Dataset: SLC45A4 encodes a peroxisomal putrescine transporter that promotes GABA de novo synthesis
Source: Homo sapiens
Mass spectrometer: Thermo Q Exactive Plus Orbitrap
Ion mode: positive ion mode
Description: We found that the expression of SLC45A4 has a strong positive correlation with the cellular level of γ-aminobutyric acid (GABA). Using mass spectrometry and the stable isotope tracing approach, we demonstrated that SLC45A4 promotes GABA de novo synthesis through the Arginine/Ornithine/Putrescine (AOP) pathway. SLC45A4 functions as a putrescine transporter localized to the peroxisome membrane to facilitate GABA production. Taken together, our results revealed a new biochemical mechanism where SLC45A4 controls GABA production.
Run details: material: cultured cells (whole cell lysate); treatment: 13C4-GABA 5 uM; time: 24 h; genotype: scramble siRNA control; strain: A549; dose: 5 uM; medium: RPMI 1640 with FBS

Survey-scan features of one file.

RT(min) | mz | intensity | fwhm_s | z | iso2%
3.14 | 233.871 | 1.1e5 | 4 | - | -
3.14 | 273.946 | 8.5e4 | 4 | - | -
3.14 | 326.839 | 6.7e4 | 3 | - | -
3.14 | 200.962 | 5.9e4 | 5 | - | -
3.14 | 307.860 | 5.2e4 | 3 | - | -
3.14 | 324.842 | 5.1e4 | 3 | - | -
3.14 | 82.945 | 4.2e4 | 6 | - | -
3.14 | 358.200 | 3.5e4 | 46 | - | -
3.14 | 313.835 | 3.4e4 | 15 | - | -
3.15 | 290.928 | 1.5e5 | 4 | 1 | 68
3.15 | 274.951 | 5.7e4 | 4 | - | -
3.15 | 174.010 | 5.1e4 | 37 | - | -
3.15 | 308.865 | 4.3e4 | 3 | - | -
3.15 | 276.948 | 3.9e4 | 3 | - | -
3.15 | 328.836 | 3.6e4 | 2 | - | -
3.15 | 134.081 | 3.2e4 | 67 | - | -
3.15 | 170.957 | 1.8e5 | 39 | - | -
3.15 | 268.880 | 5.8e4 | 3 | - | -
3.15 | 266.884 | 5.7e4 | 4 | - | -
3.15 | 310.862 | 5.0e4 | 4 | - | -
3.15 | 252.903 | 4.5e4 | 3 | - | -
3.15 | 250.906 | 3.6e4 | 5 | - | -
3.16 | 209.987 | 2.4e5 | 41 | - | -
3.16 | 198.965 | 7.7e4 | 5 | - | -
3.16 | 271.092 | 5.0e4 | 4 | - | -
3.16 | 720.017 | 4.1e4 | 4 | - | -
3.16 | 716.022 | 3.5e4 | 6 | - | -
3.17 | 168.960 | 2.5e5 | 40 | - | -
3.17 | 718.020 | 3.8e4 | 5 | - | -
3.17 | 180.950 | 3.3e4 | 8 | - | -
3.17 | 211.984 | 1.6e5 | 40 | - | -
3.17 | 132.984 | 6.1e4 | 37 | - | -
3.18 | 196.007 | 9.7e4 | 38 | - | -
3.18 | 117.955 | 5.0e4 | 39 | - | -
3.18 | 247.092 | 4.3e4 | 5 | - | -
3.18 | 88.113 | 1.2e5 | 184 | - | -
3.18 | 172.955 | 3.1e4 | 35 | - | -
3.19 | 213.981 | 3.6e4 | 36 | - | -
3.22 | 121.148 | 5.1e4 | 10 | - | -
3.22 | 174.957 | 3.6e4 | 44 | - | -
3.24 | 154.645 | 7.6e4 | 18 | - | -
3.25 | 554.056 | 3.8e4 | 19 | - | -
3.26 | 448.050 | 4.3e4 | 13 | - | -
3.28 | 721.053 | 6.3e4 | 18 | - | -
3.29 | 338.049 | 2.5e5 | 18 | - | -
3.29 | 132.102 | 1.3e5 | 37 | - | -
3.29 | 444.056 | 6.1e4 | 13 | - | -
3.29 | 283.049 | 3.9e4 | 22 | - | -
3.29 | 551.060 | 3.4e4 | 18 | - | -
3.30 | 719.056 | 2.1e5 | 16 | - | -
3.30 | 340.047 | 2.0e5 | 17 | - | -
3.30 | 342.044 | 8.9e4 | 16 | - | -
3.30 | 179.040 | 6.1e4 | 21 | - | -
3.30 | 285.046 | 6.1e4 | 23 | - | -
3.30 | 553.057 | 4.2e4 | 15 | - | -
3.30 | 287.043 | 4.1e4 | 20 | - | -
3.30 | 707.074 | 1.2e5 | 16 | - | -
3.30 | 446.053 | 7.3e4 | 13 | - | -
3.32 | 336.052 | 1.4e5 | 17 | - | -
3.32 | 716.059 | 6.6e4 | 17 | - | -
3.32 | 177.043 | 6.3e4 | 22 | - | -
3.32 | 391.053 | 4.8e4 | 15 | - | -
3.32 | 499.055 | 3.3e4 | 13 | - | -
3.33 | 393.050 | 4.5e4 | 15 | - | -
3.33 | 552.059 | 4.7e4 | 18 | - | -
3.34 | 152.116 | 4.2e4 | 14 | - | -
3.35 | 718.056 | 3.1e4 | 17 | - | -
3.37 | 216.097 | 3.9e4 | 11 | - | -
3.39 | 188.968 | 3.2e4 | 33 | - | -
3.48 | 200.008 | 2.0e5 | 39 | - | -
3.49 | 176.991 | 3.9e4 | 37 | - | -
3.49 | 215.983 | 3.4e4 | 41 | - | -
3.49 | 184.030 | 3.3e4 | 41 | - | -
3.50 | 186.971 | 4.7e4 | 37 | - | -
3.51 | 194.009 | 1.2e5 | 38 | - | -
3.52 | 240.144 | 3.2e4 | 117 | - | -
3.54 | 716.022 | 3.5e4 | 18 | - | -
3.56 | 174.994 | 1.2e5 | 38 | - | -
3.56 | 154.980 | 7.2e4 | 35 | - | -
3.56 | 196.118 | 3.4e4 | 95 | - | -
3.56 | 273.167 | 6.8e4 | 43 | - | -
3.57 | 158.981 | 2.8e5 | 40 | - | -
3.58 | 115.957 | 1.5e5 | 40 | - | -
3.58 | 152.983 | 7.6e4 | 39 | - | -
3.59 | 720.017 | 3.4e4 | 17 | - | -
3.59 | 170.993 | 3.3e4 | 31 | - | -
3.61 | 268.880 | 5.1e4 | 13 | - | -
3.61 | 293.930 | 3.6e4 | 15 | - | -
3.61 | 291.933 | 3.3e4 | 18 | - | -
3.62 | 266.884 | 5.7e4 | 13 | - | -
3.62 | 326.839 | 4.9e4 | 14 | - | -
3.62 | 252.903 | 4.0e4 | 16 | - | -
3.62 | 308.865 | 3.4e4 | 13 | - | -
3.63 | 200.962 | 5.3e4 | 20 | - | -
3.63 | 320.341 | 3.6e4 | 37 | - | -
3.63 | 250.906 | 3.4e4 | 18 | - | -
3.63 | 274.950 | 4.7e4 | 16 | - | -
3.63 | 276.948 | 3.6e4 | 17 | - | -
3.64 | 216.945 | 4.4e4 | 16 | - | -
3.64 | 167.106 | 4.0e4 | 229 | - | -
3.65 | 338.341 | 1.8e5 | 22 | 1 | -
3.65 | 198.965 | 7.2e4 | 22 | - | -
3.65 | 170.117 | 5.9e4 | 158 | - | -
3.65 | 324.842 | 3.9e4 | 13 | - | -
3.65 | 80.948 | 9.5e4 | 28 | - | -
3.65 | 245.995 | 5.1e4 | 17 | - | -
3.65 | 221.900 | 4.5e4 | 17 | - | -
3.65 | 262.927 | 3.6e4 | 14 | - | -
3.66 | 175.913 | 1.2e5 | 24 | - | -
3.66 | 183.101 | 3.1e4 | 38 | - | -
3.67 | 316.969 | 5.9e4 | 19 | - | -
3.67 | 310.862 | 4.5e4 | 13 | - | -
3.67 | 209.153 | 4.3e4 | 45 | - | -
3.67 | 218.942 | 3.6e4 | 15 | - | -
3.67 | 290.928 | 1.4e5 | 16 | - | -
3.67 | 204.968 | 9.1e4 | 18 | - | -
3.67 | 292.925 | 9.1e4 | 15 | - | -
3.67 | 206.100 | 3.8e4 | 12 | - | -
3.68 | 226.180 | 2.1e5 | 117 | 1 | -
3.68 | 172.097 | 5.3e4 | 179 | - | -
3.68 | 244.190 | 1.3e5 | 121 | - | -
3.68 | 188.070 | 9.0e4 | 14 | - | -
3.68 | 273.946 | 6.7e4 | 21 | - | -
3.68 | 401.206 | 4.4e4 | 32 | - | -
3.68 | 153.090 | 3.4e4 | 27 | - | -
3.68 | 309.857 | 3.2e4 | 14 | - | -
3.69 | 314.972 | 1.7e5 | 21 | - | -
3.69 | 297.935 | 5.0e4 | 28 | - | -
3.69 | 118.065 | 4.9e4 | 145 | - | -
3.69 | 358.200 | 3.8e4 | 43 | - | -
3.69 | 223.897 | 3.1e4 | 16 | - | -
3.70 | 233.871 | 7.9e4 | 16 | - | -
3.70 | 82.945 | 3.5e4 | 28 | - | -
3.70 | 173.916 | 1.9e5 | 24 | - | -
3.70 | 231.874 | 7.1e4 | 19 | - | -
3.70 | 173.128 | 3.2e4 | 32 | - | -
3.71 | 214.942 | 2.0e5 | 21 | - | -
3.71 | 216.939 | 1.4e5 | 21 | - | -
3.71 | 147.080 | 6.3e4 | 195 | - | -
3.72 | 190.848 | 4.4e4 | 18 | - | -
3.72 | 192.845 | 3.7e4 | 21 | - | -
3.72 | 532.160 | 3.3e4 | 43 | - | -
3.72 | 159.091 | 2.3e5 | 12 | 1 | -
3.73 | 180.950 | 3.9e4 | 22 | - | -
3.73 | 332.133 | 3.8e4 | 7 | - | -
3.73 | 307.860 | 3.5e4 | 14 | - | -
3.75 | 140.037 | 1.8e5 | 10 | - | -
3.75 | 229.199 | 4.8e4 | 106 | - | -
3.75 | 194.153 | 3.4e4 | 27 | - | -
3.75 | 331.128 | 2.9e5 | 9 | - | -
3.75 | 142.037 | 2.7e5 | 8 | - | -
3.75 | 272.079 | 1.6e5 | 8 | - | -
3.75 | 419.274 | 1.2e5 | 29 | 1 | -
3.75 | 271.060 | 3.9e4 | 8 | - | -
3.76 | 298.995 | 9.1e4 | 34 | - | -
3.76 | 404.958 | 4.2e4 | 9 | - | -
3.76 | 311.031 | 3.9e4 | 9 | - | -
3.78 | 371.044 | 6.0e4 | 10 | - | -
3.78 | 182.947 | 3.1e4 | 29 | - | -
3.78 | 185.164 | 4.6e4 | 12 | - | -
3.78 | 252.144 | 3.8e4 | 192 | - | -
3.79 | 412.070 | 7.4e4 | 9 | - | -
3.80 | 444.379 | 7.9e4 | 30 | - | -
3.81 | 301.212 | 4.3e4 | 125 | - | -
3.81 | 257.099 | 3.1e4 | 6 | - | -
3.82 | 251.046 | 3.9e4 | 69 | - | -
3.82 | 331.905 | 3.7e4 | 26 | - | -
3.82 | 300.992 | 3.3e4 | 20 | - | -
3.83 | 238.987 | 5.0e4 | 29 | - | -
3.85 | 333.902 | 3.1e4 | 11 | - | -
3.88 | 139.988 | 7.1e4 | 33 | - | -
3.89 | 272.962 | 3.9e4 | 20 | - | -
3.90 | 197.960 | 1.7e5 | 42 | - | -
3.90 | 199.957 | 5.8e4 | 36 | - | -
3.90 | 260.044 | 3.8e4 | 35 | - | -
3.91 | 167.089 | 1.5e5 | 17 | - | -
3.91 | 182.026 | 9.5e4 | 41 | - | -
3.92 | 165.091 | 4.1e4 | 214 | - | -
3.92 | 208.075 | 4.0e4 | 30 | - | -
3.92 | 193.002 | 3.1e4 | 43 | - | -
3.92 | 264.054 | 7.0e4 | 16 | - | -
3.93 | 215.125 | 1.1e5 | 46 | - | -
3.95 | 233.157 | 1.3e5 | 14 | - | -
3.95 | 175.001 | 8.3e4 | 32 | - | -
3.96 | 200.004 | 1.0e5 | 22 | - | -
3.96 | 183.024 | 9.4e4 | 43 | - | -
3.96 | 205.993 | 4.6e4 | 26 | - | -
3.97 | 256.964 | 5.9e4 | 26 | - | -
3.97 | 142.035 | 1.2e5 | 30 | - | -
3.97 | 176.996 | 3.8e4 | 30 | - | -
3.97 | 314.923 | 3.8e4 | 27 | - | -
3.97 | 133.101 | 3.2e4 | 173 | - | -
3.98 | 143.995 | 9.9e4 | 41 | - | -
3.98 | 158.996 | 9.3e4 | 37 | - | -
3.98 | 112.979 | 4.4e4 | 42 | - | -
3.98 | 142.976 | 3.6e4 | 22 | - | -
3.98 | 205.998 | 3.2e4 | 25 | - | -
3.99 | 214.987 | 5.8e4 | 27 | - | -
3.99 | 180.950 | 4.5e4 | 22 | - | -
3.99 | 103.062 | 8.4e4 | 19 | - | -
3.99 | 97.992 | 4.7e4 | 36 | - | -
4.00 | 206.992 | 2.5e5 | 30 | 1 | 67
4.00 | 124.024 | 2.4e5 | 37 | 1 | 15
4.00 | 206.077 | 2.0e5 | 39 | - | -
4.00 | 163.968 | 8.9e4 | 27 | - | -
4.00 | 256.984 | 5.6e4 | 23 | - | -
4.00 | 177.007 | 4.9e4 | 37 | - | -
4.00 | 168.052 | 3.8e4 | 39 | - | -
4.01 | 339.017 | 1.8e5 | 32 | - | -
4.01 | 157.974 | 1.1e5 | 33 | - | -
4.01 | 578.904 | 6.4e4 | 16 | - | -
4.01 | 158.972 | 4.1e4 | 31 | - | -
4.01 | 571.931 | 1.5e5 | 17 | 1 | -
4.01 | 537.878 | 1.3e5 | 15 | - | -
4.01 | 203.995 | 9.4e4 | 29 | - | -
4.01 | 555.907 | 6.3e4 | 15 | - | -
4.01 | 167.055 | 4.8e4 | 36 | - | -
4.01 | 141.998 | 3.9e4 | 39 | - | -
4.02 | 282.013 | 8.3e4 | 31 | - | -
4.02 | 165.965 | 4.7e4 | 26 | - | -
4.02 | 159.970 | 4.1e4 | 32 | - | -
4.03 | 104.993 | 2.2e5 | 26 | - | -
4.04 | 225.072 | 1.9e5 | 38 | - | -
4.04 | 166.054 | 1.5e5 | 38 | - | -
4.04 | 255.980 | 9.7e4 | 40 | - | -
4.04 | 240.003 | 4.0e4 | 26 | - | -
4.04 | 159.015 | 3.9e4 | 39 | - | -
4.04 | 323.039 | 1.2e5 | 27 | - | -
4.04 | 202.994 | 9.2e4 | 34 | - | -
4.04 | 189.018 | 3.5e4 | 40 | - | -
4.05 | 554.905 | 2.9e5 | 16 | - | -
4.05 | 225.029 | 1.7e5 | 27 | - | -
4.05 | 139.018 | 5.8e4 | 42 | - | -
4.05 | 552.909 | 5.4e4 | 17 | - | -
4.05 | 379.993 | 4.9e4 | 37 | - | -
4.05 | 227.069 | 3.2e4 | 38 | - | -
4.05 | 223.058 | 8.1e4 | 41 | - | -
4.05 | 202.056 | 5.5e4 | 42 | - | -
4.05 | 204.016 | 4.9e4 | 34 | - | -
4.05 | 169.105 | 3.7e4 | 15 | - | -
4.05 | 119.126 | 3.5e4 | 8 | - | -
4.06 | 173.078 | 1.3e5 | 43 | - | -
4.06 | 154.005 | 9.9e4 | 42 | - | -
4.06 | 167.964 | 3.3e4 | 26 | - | -
4.07 | 184.003 | 2.9e5 | 28 | - | -
4.07 | 184.045 | 2.3e5 | 37 | - | -
4.07 | 183.032 | 5.3e4 | 37 | - | -
4.07 | 213.970 | 3.8e4 | 36 | - | -
4.07 | 355.949 | 3.7e4 | 24 | - | -
4.07 | 185.021 | 3.0e5 | 43 | - | -
4.07 | 299.970 | 8.5e4 | 27 | - | -
4.07 | 186.043 | 4.1e4 | 36 | - | -
4.08 | 168.025 | 4.3e4 | 24 | - | -
4.08 | 116.986 | 3.4e4 | 36 | - | -
4.08 | 130.097 | 3.2e4 | 9 | - | -
4.09 | 197.992 | 3.3e4 | 35 | - | -
4.09 | 297.007 | 6.7e4 | 33 | - | -
4.09 | 325.019 | 3.1e4 | 30 | - | -
4.10 | 238.943 | 5.0e4 | 100 | - | -
4.10 | 340.996 | 6.3e4 | 28 | - | -
4.10 | 200.033 | 5.8e4 | 96 | - | -
4.11 | 341.991 | 3.6e4 | 22 | - | -
4.13 | 302.196 | 4.0e4 | 235 | - | -
4.16 | 222.112 | 3.2e4 | 89 | - | -
4.17 | 448.290 | 3.2e4 | 20 | - | -
4.18 | 238.937 | 5.7e4 | 39 | - | -
4.20 | 88.051 | 5.7e4 | 7 | - | -
4.23 | 96.045 | 5.5e4 | 237 | - | -
4.24 | 121.124 | 5.3e4 | 6 | - | -
4.25 | 388.211 | 2.8e5 | 97 | - | -
4.29 | 389.214 | 6.9e4 | 84 | - | -
4.29 | 271.096 | 6.5e4 | 15 | - | -
4.30 | 313.333 | 1.5e5 | 35 | - | -
4.30 | 338.967 | 1.3e5 | 38 | - | -
4.30 | 255.118 | 3.5e4 | 17 | - | -
4.31 | 436.341 | 1.4e5 | 66 | - | -
4.31 | 293.078 | 5.8e4 | 15 | - | -
4.33 | 116.107 | 7.4e4 | 39 | - | -
4.37 | 299.110 | 5.6e4 | 30 | - | -
4.39 | 313.835 | 7.5e4 | 34 | - | -
4.41 | 419.274 | 1.2e5 | 9 | 1 | -
4.41 | 401.206 | 3.8e4 | 10 | - | -
4.43 | 365.135 | 5.9e4 | 34 | - | -
4.43 | 180.159 | 3.4e4 | 93 | - | -
4.45 | 420.970 | 4.7e4 | 25 | - | -
4.45 | 306.263 | 4.3e4 | 121 | - | -
4.45 | 322.989 | 4.2e4 | 38 | - | -
4.46 | 383.203 | 2.3e5 | 69 | 1 | -
4.47 | 262.113 | 3.3e4 | 37 | - | -
4.48 | 322.185 | 2.7e5 | 80 | - | -
4.49 | 337.104 | 6.7e4 | 86 | - | -
4.50 | 115.118 | 1.1e5 | 39 | - | -
4.50 | 285.188 | 3.8e4 | 89 | - | -
4.50 | 89.071 | 1.5e5 | 111 | - | -
4.51 | 207.989 | 8.4e4 | 14 | - | -
4.51 | 128.953 | 7.2e4 | 32 | - | -
4.51 | 320.341 | 5.8e4 | 34 | - | -
4.51 | 249.206 | 3.5e4 | 47 | - | -
4.51 | 107.071 | 3.1e4 | 60 | - | -
4.52 | 90.092 | 1.4e5 | 30 | - | -
4.52 | 292.284 | 4.9e4 | 101 | - | -
4.52 | 191.164 | 4.4e4 | 197 | - | -
4.52 | 324.951 | 3.3e4 | 10 | - | -
4.52 | 261.109 | 1.9e5 | 64 | - | -
4.52 | 102.128 | 1.6e5 | 137 | - | -
4.52 | 125.986 | 7.0e4 | 17 | - | -
4.52 | 248.965 | 5.6e4 | 12 | - | -
4.52 | 252.180 | 4.7e4 | 136 | - | -
4.52 | 159.185 | 4.6e4 | 40 | - | -
4.52 | 166.963 | 3.6e4 | 11 | - | -
4.52 | 151.035 | 3.4e4 | 12 | - | -
4.53 | 167.013 | 2.1e5 | 18 | - | -
4.53 | 149.013 | 6.2e4 | 36 | - | -
4.53 | 233.078 | 5.8e4 | 114 | - | -
4.53 | 437.345 | 4.4e4 | 66 | - | -
4.53 | 142.086 | 3.3e4 | 92 | - | -
4.54 | 114.128 | 1.1e5 | 49 | - | -
4.54 | 91.441 | 3.2e4 | 19 | - | -
4.54 | 267.195 | 3.1e4 | 152 | - | -
4.54 | 284.185 | 2.3e5 | 98 | - | -
4.54 | 160.133 | 7.6e4 | 21 | - | -
4.54 | 324.216 | 6.7e4 | 37 | - | -
4.54 | 101.060 | 5.8e4 | 200 | - | -
4.54 | 238.165 | 3.6e4 | 149 | - | -
4.54 | 91.053 | 3.1e4 | 46 | - | -
4.55 | 217.107 | 1.6e5 | 119 | - | -
4.56 | 184.097 | 3.5e4 | 19 | - | -
4.56 | 146.980 | 1.4e5 | 130 | - | -
4.56 | 252.015 | 1.1e5 | 7 | - | -
4.56 | 284.098 | 7.3e4 | 11 | - | -
4.57 | 368.977 | 8.3e4 | 13 | - | -
4.57 | 292.991 | 8.1e4 | 9 | - | -
4.57 | 236.038 | 6.2e4 | 8 | - | -
4.57 | 266.196 | 3.1e4 | 102 | - | -
4.58 | 195.011 | 6.1e4 | 9 | - | -
4.58 | 398.988 | 5.0e4 | 5 | - | -
4.58 | 210.989 | 3.8e4 | 6 | - | -
4.58 | 383.010 | 3.6e4 | 6 | - | -
4.58 | 135.003 | 3.5e4 | 6 | - | -
4.58 | 89.079 | 7.2e4 | 107 | - | -
4.58 | 328.001 | 5.8e4 | 9 | - | -
4.58 | 329.980 | 3.1e4 | 9 | - | -
4.60 | 408.285 | 4.2e4 | 90 | - | -
4.60 | 323.189 | 3.9e4 | 94 | - | -
4.60 | 277.014 | 3.8e4 | 10 | - | -
4.60 | 285.990 | 3.2e4 | 11 | - | -
4.60 | 125.071 | 7.1e4 | 159 | - | -
4.62 | 94.071 | 3.2e4 | 33 | - | -
4.62 | 353.000 | 6.1e4 | 13 | - | -
4.66 | 196.118 | 3.8e4 | 84 | - | -
4.66 | 280.175 | 3.8e4 | 107 | - | -
4.69 | 407.283 | 2.5e5 | 96 | - | -
4.69 | 211.039 | 3.5e4 | 8 | - | -
4.70 | 89.035 | 8.7e4 | 13 | - | -
4.71 | 431.383 | 1.9e5 | 91 | - | -
4.71 | 187.191 | 3.7e4 | 60 | - | -
4.71 | 293.078 | 5.7e4 | 16 | - | -
4.73 | 416.373 | 9.7e4 | 91 | - | -
4.76 | 255.118 | 4.0e4 | 20 | - | -
4.77 | 262.164 | 4.8e4 | 99 | - | -
4.81 | 353.116 | 4.0e4 | 14 | - | -
4.81 | 230.070 | 3.5e4 | 17 | - | -
4.81 | 271.096 | 7.2e4 | 17 | - | -
4.84 | 554.904 | 1.2e5 | 29 | - | -
4.84 | 571.931 | 6.3e4 | 27 | - | -
4.85 | 242.099 | 8.6e4 | 8 | - | -
4.85 | 299.091 | 3.1e4 | 7 | - | -
4.85 | 265.176 | 3.1e4 | 104 | - | -
4.86 | 224.979 | 1.2e5 | 64 | - | -
4.86 | 166.122 | 5.5e4 | 14 | - | -
4.86 | 256.964 | 3.3e4 | 26 | - | -
4.88 | 158.117 | 4.4e4 | 17 | - | -
4.88 | 282.013 | 3.4e4 | 31 | - | -
4.89 | 243.083 | 3.8e4 | 120 | - | -
4.89 | 329.243 | 5.5e4 | 97 | - | -
4.90 | 225.029 | 1.5e5 | 57 | - | -
4.91 | 184.003 | 2.8e5 | 57 | - | -
4.91 | 142.976 | 3.3e4 | 54 | - | -
4.93 | 181.133 | 3.2e4 | 154 | - | -
4.95 | 254.159 | 3.6e4 | 36 | - | -
4.96 | 80.050 | 3.3e4 | 184 | - | -
4.97 | 165.125 | 6.1e4 | 8 | - | -
4.97 | 99.056 | 3.9e4 | 236 | - | -
4.97 | 229.068 | 3.1e4 | 113 | - | -
4.98 | 256.154 | 7.0e4 | 159 | - | -
4.98 | 133.032 | 6.8e4 | 19 | - | -
5.00 | 164.078 | 6.6e4 | 129 | - | -
5.00 | 209.052 | 3.1e4 | 47 | - | -
5.01 | 129.139 | 3.5e4 | 62 | - | -
5.01 | 270.279 | 3.2e4 | 132 | - | -
5.01 | 274.273 | 3.1e4 | 124 | - | -
5.02 | 214.987 | 3.6e4 | 38 | - | -
5.02 | 273.253 | 6.8e4 | 66 | - | -
5.02 | 537.878 | 4.6e4 | 29 | - | -
5.02 | 448.290 | 3.2e4 | 44 | - | -
5.03 | 151.061 | 3.2e4 | 17 | - | -
5.03 | 240.098 | 6.1e4 | 17 | - | -
5.04 | 278.108 | 4.5e4 | 19 | - | -
5.05 | 432.387 | 5.7e4 | 65 | - | -
5.05 | 172.133 | 4.2e4 | 153 | - | -
